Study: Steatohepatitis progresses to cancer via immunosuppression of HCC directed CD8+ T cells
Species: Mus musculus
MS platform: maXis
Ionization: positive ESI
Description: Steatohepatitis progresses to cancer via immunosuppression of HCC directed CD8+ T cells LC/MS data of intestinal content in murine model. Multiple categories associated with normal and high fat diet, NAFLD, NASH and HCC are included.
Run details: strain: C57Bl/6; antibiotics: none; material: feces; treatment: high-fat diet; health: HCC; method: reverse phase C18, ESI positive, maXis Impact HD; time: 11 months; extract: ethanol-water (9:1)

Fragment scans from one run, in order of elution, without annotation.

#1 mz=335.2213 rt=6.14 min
mz,intensity
335.217,100
333.286,8
333.213,15
321.298,6
317.211,6
312.757,8
306.134,8
290.143,6
281.263,6
273.114,5
263.160,6
262.136,6
229.161,6
207.102,6
185.081,11
182.084,7
172.123,8
171.119,7
165.090,6
138.056,6
127.073,6
123.120,7

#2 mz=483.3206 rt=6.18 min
mz,intensity
483.325,78
481.365,20
481.285,14
466.283,15
463.281,13
459.185,14
313.268,16
280.237,38
279.232,100
271.159,15
235.089,19
215.144,16
209.157,27
206.098,23
205.092,20
189.002,13
173.131,20
162.115,14
145.106,17
137.131,27
109.101,17
81.068,28

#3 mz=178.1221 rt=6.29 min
mz,intensity
178.121,100
161.124,10
150.057,11
138.063,13
131.003,6
127.108,7
119.049,13
116.004,7
84.959,11

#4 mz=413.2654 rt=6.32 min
mz,intensity
413.267,100
411.289,3
411.248,18
401.184,3
398.310,6
397.315,15
383.723,3
379.251,3
341.255,3
339.198,3
337.203,3
307.262,2
276.200,3
241.970,2
234.032,3
155.107,3
151.147,3
137.137,3
135.081,3
119.086,7
109.102,3
97.106,2

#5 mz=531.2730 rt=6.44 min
mz,intensity
531.277,26
526.057,8
503.336,7
453.238,7
415.210,34
411.178,12
389.263,9
373.281,8
371.254,25
355.262,9
291.159,8
271.210,8
263.126,14
243.215,8
173.160,8
135.082,11
133.065,11
119.086,100
118.089,16
114.065,17
111.045,8
81.069,14

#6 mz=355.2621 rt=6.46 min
mz,intensity
353.238,83
353.202,67
353.163,42
341.149,44
337.266,62
335.214,50
313.161,45
304.963,42
302.799,58
294.216,47
279.203,52
275.211,55
260.924,42
239.172,52
209.134,48
203.137,42
177.129,50
172.942,58
161.134,62
147.115,73
101.061,100
85.065,62

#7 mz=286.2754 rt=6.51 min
mz,intensity
270.055,4
269.269,5
268.265,100
266.221,9
266.142,6
260.737,6
238.251,10
231.115,8
211.065,7
197.137,8
192.099,5
173.093,8
164.145,6
120.051,6
119.087,6

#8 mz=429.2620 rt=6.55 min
mz,intensity
429.262,100
427.262,6
423.263,7
421.175,6
417.255,7
415.210,12
374.201,6
341.884,7
307.265,6
281.138,17
255.247,7
243.192,7
243.111,6
225.069,5
178.137,6
149.046,8
135.080,30
129.068,6
119.084,46
111.045,9
99.088,7
87.045,6

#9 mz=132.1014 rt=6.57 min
mz,intensity
132.100,78
113.962,10
86.096,100
86.043,5

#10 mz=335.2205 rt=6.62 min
mz,intensity
335.219,100
333.204,18
331.230,15
317.210,11
315.125,11
307.193,15
305.184,14
301.211,10
297.316,9
295.991,9
235.810,13
211.194,10
186.063,12
172.098,10
151.109,9
149.021,11
147.117,10
131.087,10
119.086,11
117.064,14
116.067,11
79.051,15

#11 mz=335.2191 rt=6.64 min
mz,intensity
335.215,100
333.206,10
317.219,8
312.675,12
304.111,9
301.216,8
285.184,7
263.165,10
259.019,10
218.109,8
204.048,9
201.096,9
192.096,9
183.031,11
155.003,7
143.085,7
122.060,8
118.085,8
97.063,7
91.057,8
81.066,7
76.037,8

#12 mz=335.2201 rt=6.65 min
mz,intensity
335.217,100
333.213,19
333.149,7
319.253,10
318.224,7
317.735,7
291.214,7
290.243,6
259.140,6
212.097,6
211.046,7
198.974,6
192.141,6
166.088,7
161.096,8
159.117,9
151.112,7
141.104,7
137.133,8
133.104,6
126.021,8
124.120,7

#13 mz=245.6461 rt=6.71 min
mz,intensity
243.140,29
237.139,39
234.136,37
233.853,39
225.129,100
218.138,29
216.124,85
209.760,29
207.127,26
207.073,25
197.103,42
194.078,35
177.088,22
172.956,24
171.084,31
161.072,40
133.100,25
121.102,28
120.033,24
119.012,25
107.087,28
95.085,45

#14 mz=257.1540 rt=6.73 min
mz,intensity
253.110,9
246.146,43
243.143,33
237.145,22
235.133,11
234.137,71
231.091,14
225.132,100
221.076,17
216.129,22
204.106,10
197.100,11
191.100,10
184.092,22
177.088,13
175.112,12
170.078,20
164.078,15
147.115,22
121.102,18
109.100,16
83.087,11

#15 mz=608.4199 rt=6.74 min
mz,intensity
608.419,100
606.413,10
606.342,8
599.913,14
473.298,10
467.269,26
449.262,39
447.233,10
432.258,9
431.247,28
413.233,16
411.258,13
395.222,11
358.283,49
357.277,88
243.207,8
216.061,13
215.175,11
189.163,8
163.154,11
119.081,10
86.099,14

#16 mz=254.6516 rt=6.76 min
mz,intensity
243.146,14
242.145,21
239.110,13
234.138,48
233.133,36
225.133,100
210.130,17
205.062,13
197.099,16
187.104,12
184.092,12
180.100,22
177.085,14
171.084,14
170.077,14
164.070,14
163.065,15
155.042,14
151.043,14
133.059,13
107.090,31
93.067,12

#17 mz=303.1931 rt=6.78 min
mz,intensity
303.194,100
301.133,20
290.683,31
285.189,30
278.111,20
270.151,29
256.171,25
219.071,17
209.129,16
189.005,18
181.164,36
162.098,26
158.191,35
156.079,24
151.076,21
149.137,21
143.066,23
136.930,22
133.113,22
130.051,22
123.035,29
88.041,23

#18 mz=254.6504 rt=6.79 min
mz,intensity
253.111,22
248.133,20
243.149,30
234.140,92
225.136,100
224.122,19
223.106,21
222.141,18
216.127,31
207.128,17
204.105,18
188.104,23
183.087,20
177.085,27
175.086,20
170.075,17
164.078,19
153.068,18
118.920,18
107.088,23
86.096,18
81.073,19

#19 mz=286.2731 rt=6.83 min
mz,intensity
286.276,100
281.309,8
278.134,5
270.282,7
269.239,7
268.256,12
268.170,12
268.127,6
263.152,10
259.149,10
251.258,6
250.140,6
249.093,7
237.111,6
220.220,6
216.982,6
209.025,6
174.058,8
169.119,8
121.102,14
109.102,5
97.093,8

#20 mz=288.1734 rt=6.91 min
mz,intensity
286.275,100
285.155,12
274.161,9
271.156,8
270.283,10
269.091,9
268.259,31
268.125,11
267.979,9
267.139,17
257.262,10
256.264,19
241.106,8
239.268,7
236.145,7
228.119,8
204.096,7
199.176,7
172.030,7
159.119,7
115.085,8
113.063,12

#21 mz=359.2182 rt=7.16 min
mz,intensity
359.216,100
357.312,15
357.278,36
357.200,14
339.291,26
332.227,7
331.875,10
315.108,7
305.255,8
296.185,8
278.253,10
265.255,19
221.152,7
219.178,8
192.056,8
135.114,11
126.021,29
118.916,9
114.056,8
110.073,11
93.068,8
85.063,10

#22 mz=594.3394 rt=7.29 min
mz,intensity
594.338,64
592.427,11
592.386,11
592.314,15
591.437,11
591.329,31
576.326,13
558.319,13
542.321,10
541.311,24
540.306,100
532.246,12
462.295,13
283.019,14
276.065,23
220.036,16
176.092,37
172.949,9
158.083,30
140.070,23
122.061,46
86.061,10

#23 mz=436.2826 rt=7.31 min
mz,intensity
436.279,60
434.293,70
434.248,12
418.283,15
391.777,11
383.717,12
353.246,12
350.255,11
305.248,21
305.198,14
299.257,20
283.294,16
282.276,11
264.267,37
241.201,11
210.079,25
185.129,12
146.065,12
142.011,12
135.114,18
134.027,100
95.089,13

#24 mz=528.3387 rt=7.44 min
mz,intensity
528.340,100
526.509,8
526.388,8
526.322,39
470.271,12
469.270,40
467.245,15
466.726,8
463.315,9
426.194,10
387.289,10
385.271,14
341.296,15
341.254,8
340.293,34
307.263,13
164.156,9
146.985,10
104.106,23
95.084,9
94.072,7
81.074,8

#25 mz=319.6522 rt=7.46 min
mz,intensity
319.653,100
308.102,75
298.148,59
281.116,52
258.003,61
252.116,39
239.987,47
228.972,62
228.073,47
221.110,50
215.982,77
209.043,58
200.028,52
200.013,52
191.029,53
190.961,50
174.134,39
173.960,39
103.038,42
99.104,41
98.061,44
86.055,39

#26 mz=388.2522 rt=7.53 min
mz,intensity
388.248,61
386.331,61
375.728,10
370.272,9
362.780,9
337.170,11
329.240,8
324.760,11
263.238,40
255.210,9
250.118,19
246.144,10
237.234,8
222.081,8
217.152,11
197.153,12
135.118,16
133.062,9
127.087,9
126.020,100
121.106,9
85.027,28

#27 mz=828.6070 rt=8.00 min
mz,intensity
532.363,5
531.360,40
530.357,100
528.338,13
472.291,12
471.285,40
469.269,6
104.106,6

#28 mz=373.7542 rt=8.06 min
mz,intensity
371.273,76
357.300,40
353.267,52
344.251,40
341.735,42
312.328,48
294.683,52
284.155,58
274.161,100
274.136,42
273.848,45
272.887,55
246.148,40
236.985,45
224.055,50
198.973,65
176.114,40
147.066,47
131.001,52
119.085,40
118.920,65
102.092,40

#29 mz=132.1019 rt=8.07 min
mz,intensity
132.100,82
128.971,9
115.962,7
114.969,10
86.096,100

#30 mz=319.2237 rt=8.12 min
mz,intensity
319.225,100
317.211,31
317.101,3
313.096,2
274.167,2
264.236,2
257.306,2
255.087,2
241.161,2
219.132,2
219.057,2
217.153,3
205.135,3
176.148,2
173.134,2
163.113,2
156.140,2
145.100,4
144.041,2
118.921,2
85.103,2
83.084,3

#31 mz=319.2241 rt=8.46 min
mz,intensity
319.222,100
317.216,6
306.668,7
305.257,7
303.233,8
303.186,6
291.160,6
285.245,9
285.168,10
281.180,6
274.162,6
270.993,6
267.217,6
249.127,6
223.045,10
198.123,10
197.986,7
189.090,7
128.927,7
112.027,17
95.049,8
81.007,8

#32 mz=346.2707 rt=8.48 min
mz,intensity
346.275,100
344.285,16
335.197,10
329.255,14
326.737,11
326.267,15
285.168,15
253.167,14
212.021,10
192.114,11
188.921,15
151.152,13
149.002,10
141.020,10
137.055,10
130.999,11
118.079,10
114.024,11
113.009,10
112.028,9
96.089,10
85.097,10

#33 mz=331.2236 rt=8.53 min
mz,intensity
331.224,100
329.243,13
312.289,5
296.067,9
293.899,12
274.165,7
269.242,10
242.191,6
240.263,10
223.145,6
216.052,8
207.130,6
207.055,5
203.158,9
189.167,5
184.168,8
177.131,7
138.138,6
137.139,6
125.131,7
105.066,7
97.099,5

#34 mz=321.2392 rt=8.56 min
mz,intensity
321.242,100
319.222,18
307.267,4
306.247,7
305.249,14
302.178,5
299.672,7
299.126,4
277.217,4
263.195,7
247.235,7
211.802,3
209.158,6
189.165,5
181.152,4
177.128,5
147.036,8
133.065,7
122.060,7
115.077,9
111.119,5

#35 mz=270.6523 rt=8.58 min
mz,intensity
268.868,43
231.003,74
230.162,35
229.987,28
193.948,46
193.195,43
190.964,83
186.088,39
159.055,37
154.937,100
149.129,41
136.926,50
133.103,57
118.920,85

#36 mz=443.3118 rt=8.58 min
mz,intensity
443.313,100
441.358,7
441.293,10
441.256,8
440.374,9
409.300,5
381.679,6
375.256,5
333.160,5
325.253,5
321.202,6
277.158,5
275.236,5
261.148,5
256.242,6
172.953,4
140.069,6
111.115,5
107.082,5
86.095,6
83.084,6
77.042,4

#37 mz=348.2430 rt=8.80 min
mz,intensity
348.243,100
346.256,7
330.198,3
329.265,4
329.199,21
312.191,5
311.260,3
311.189,35
293.179,5
263.217,2
240.271,2
237.217,3
230.137,7
223.049,4
191.022,2
187.069,2
184.141,2
149.013,6
131.001,7
121.041,3
99.108,2
95.087,4

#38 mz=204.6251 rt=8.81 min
mz,intensity
202.119,5
193.117,100
193.071,7
185.980,5
185.033,6
177.165,10
167.023,34
149.011,54
137.132,11
135.121,7
132.002,4
131.002,32
127.147,4
119.003,6
112.990,9
97.103,5
83.084,5
81.071,16

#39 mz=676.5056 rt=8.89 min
mz,intensity
513.383,4
512.875,17
512.373,50
352.254,12
351.249,100
349.244,6
348.744,14
348.240,34
312.188,4
311.189,9
220.034,4

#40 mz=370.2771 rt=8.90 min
mz,intensity
370.277,100
368.354,18
368.232,19
367.225,4
366.758,3
349.252,13
348.744,27
348.241,34
346.325,4
329.198,10
324.279,4
311.196,4
309.276,15
266.284,7
161.130,3
147.116,4
145.107,3
136.931,3
131.005,3
123.116,3
106.047,4
81.068,10

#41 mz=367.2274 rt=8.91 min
mz,intensity
367.227,100
349.270,5
348.744,7
348.240,11
347.776,4
347.268,6
344.671,3
331.261,4
329.202,10
311.262,4
311.185,14
310.284,4
309.281,14
266.281,7
260.254,5
230.137,7
210.144,3
113.043,4
112.024,5
109.103,6
95.085,10
81.068,4

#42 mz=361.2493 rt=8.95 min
mz,intensity
361.253,100
359.276,6
337.204,4
329.198,5
328.279,3
319.198,3
311.188,10
303.116,3
297.335,4
293.176,6
231.205,3
230.138,9
223.048,8
199.149,3
197.121,4
193.118,3
167.026,9
131.001,12
126.136,4
120.087,5
112.027,3
76.038,4

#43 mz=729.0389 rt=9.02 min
mz,intensity
552.897,5
552.399,13
551.898,28
551.395,43
378.270,10
377.266,53
376.258,5
375.764,6
375.266,14
374.761,49
374.258,100
337.206,21
319.196,7
243.144,18
206.125,7
197.121,5
184.074,20
149.013,7
131.000,5

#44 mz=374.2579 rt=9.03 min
mz,intensity
374.257,100
372.279,5
355.282,3
355.209,5
338.217,4
337.270,4
337.204,14
319.189,6
279.125,3
263.236,10
245.224,2
243.145,8
243.112,2
223.048,5
206.126,5
203.180,2
197.118,4
167.025,3
151.132,2
149.011,11
131.000,11
95.084,4

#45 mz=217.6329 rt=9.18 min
mz,intensity
215.124,6
206.125,90
206.093,9
197.250,5
197.120,100
185.037,5
175.145,5
167.021,30
150.014,5
149.130,5
149.011,62
147.118,5
145.985,6
135.121,5
131.002,66
125.094,5
123.119,7
119.086,10
107.087,16
100.989,6
95.083,20
81.071,8

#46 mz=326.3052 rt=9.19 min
mz,intensity
326.310,100
310.287,7
309.270,10
308.258,10
307.289,8
307.253,9
286.307,9
286.088,6
269.294,11
265.280,13
207.122,7
189.167,9
187.145,8
182.151,10
167.141,6
161.121,9
148.050,8
111.077,8
95.085,18
93.066,7
85.061,7
81.069,7

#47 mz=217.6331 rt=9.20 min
mz,intensity
206.126,100
197.122,66
168.026,4
167.021,38
149.013,44
135.117,5
131.002,27
123.118,9
121.108,6
112.990,6
109.104,8
100.991,8
95.085,19
92.060,4
86.978,7

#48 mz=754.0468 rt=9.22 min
mz,intensity
734.508,10
733.500,11
577.409,27
576.904,29
575.899,8
504.345,8
478.327,23
401.264,14
400.277,6
399.764,10
399.270,11
398.757,13
398.259,19
357.227,10
339.219,12
337.206,23
331.218,9
321.210,6
319.193,8
221.120,6
184.073,100
125.000,10

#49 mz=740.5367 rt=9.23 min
mz,intensity
564.407,30
563.904,51
563.392,60
561.378,37
560.895,42
560.385,70
411.203,55
409.204,35
387.263,28
386.756,41
386.258,78
384.745,42
384.244,45
383.752,35
383.243,100
382.744,32
382.247,31
374.260,75
335.170,75
264.245,32
263.234,71
184.073,66

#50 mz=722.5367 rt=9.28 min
mz,intensity
551.903,10
551.398,29
546.406,5
545.899,20
545.398,41
543.401,6
378.265,5
377.263,19
375.265,6
374.761,28
374.257,100
369.255,6
368.762,16
368.257,30
366.266,16
338.206,9
337.206,39
319.193,8
243.145,7
206.126,6
197.120,8
131.001,7

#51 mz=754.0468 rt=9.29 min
mz,intensity
733.502,8
611.540,8
577.913,8
577.410,48
576.910,51
576.407,53
504.342,13
479.328,6
478.329,34
400.273,11
399.765,44
399.266,100
374.753,8
374.261,27
369.212,7
361.274,10
339.221,24
337.204,19
222.125,23
184.074,83
149.015,6
131.002,7

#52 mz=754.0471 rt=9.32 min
mz,intensity
577.906,19
577.412,60
576.906,81
576.407,46
504.339,13
478.330,40
400.272,18
399.771,22
399.266,59
398.232,7
374.260,18
370.215,7
361.270,17
340.214,6
339.223,18
338.212,11
337.205,21
331.215,9
319.193,9
222.126,12
184.073,100
131.002,7

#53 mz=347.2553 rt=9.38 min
mz,intensity
347.256,100
345.234,9
337.205,3
331.278,5
314.215,4
313.207,5
283.118,3
263.237,4
249.045,7
239.231,5
197.123,9
178.094,5
159.115,4
143.109,5
123.117,4
119.053,5
113.103,9

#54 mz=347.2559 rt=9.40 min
mz,intensity
347.255,100
345.246,4
342.117,3
342.003,2
341.180,4
340.872,4
331.219,5
329.285,4
327.258,5
325.249,6
308.189,6
278.103,4
271.131,8
263.245,7
239.238,5
231.144,5
155.184,4
137.015,4
121.028,7
112.027,6
108.021,6
81.071,4

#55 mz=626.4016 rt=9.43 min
mz,intensity
626.402,100
624.397,12
623.458,12
623.026,29
591.392,13
574.377,16
573.381,26
572.366,70
522.271,11
450.802,17
406.321,13
367.291,11
288.136,11
276.056,15
220.036,36
213.121,23
176.088,28
158.082,28
140.071,14
117.037,22
97.104,11
86.059,14

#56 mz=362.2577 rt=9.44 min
mz,intensity
362.253,100
360.258,11
360.188,11
350.225,9
337.197,9
331.212,9
325.283,15
325.238,8
320.200,9
319.192,9
302.722,11
286.308,11
243.141,10
231.141,8
192.992,9
167.024,13
149.007,9
123.118,8
112.032,18
108.087,10
93.071,8
83.077,10

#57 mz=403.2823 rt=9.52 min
mz,intensity
403.283,94
401.339,24
401.283,100
350.761,10
300.268,7
299.262,9
298.253,31
271.217,6
269.224,8
245.144,12
240.269,24
215.182,6
211.149,8
185.137,12
167.087,6
166.087,22
162.022,7
149.028,7
120.081,36
118.082,14
110.103,7
81.072,15

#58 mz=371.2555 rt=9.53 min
mz,intensity
371.255,100
369.243,2
359.267,2
350.760,7
350.329,1
350.258,19
332.217,1
331.213,3
313.203,2
312.299,2
311.295,2
295.192,1
231.145,3
223.047,4
214.125,1
191.029,1
187.152,1
131.002,1
112.026,3
105.935,1
97.101,1
87.026,1

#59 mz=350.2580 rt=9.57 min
mz,intensity
350.260,100
348.253,6
332.288,5
332.219,16
331.216,58
314.203,11
313.275,5
313.204,26
295.192,5
263.096,4
259.169,5
231.140,4
223.047,6
167.023,9
149.009,9
133.100,8
131.003,10
119.086,5
112.028,14
95.084,11
91.053,4
85.100,15

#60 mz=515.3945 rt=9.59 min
mz,intensity
515.394,10
513.347,7
387.238,7
359.263,5
351.264,8
350.759,36
350.259,100
349.241,11
331.217,16
313.204,11
295.192,6
240.146,4
231.142,16
223.050,5
142.025,4
112.027,4
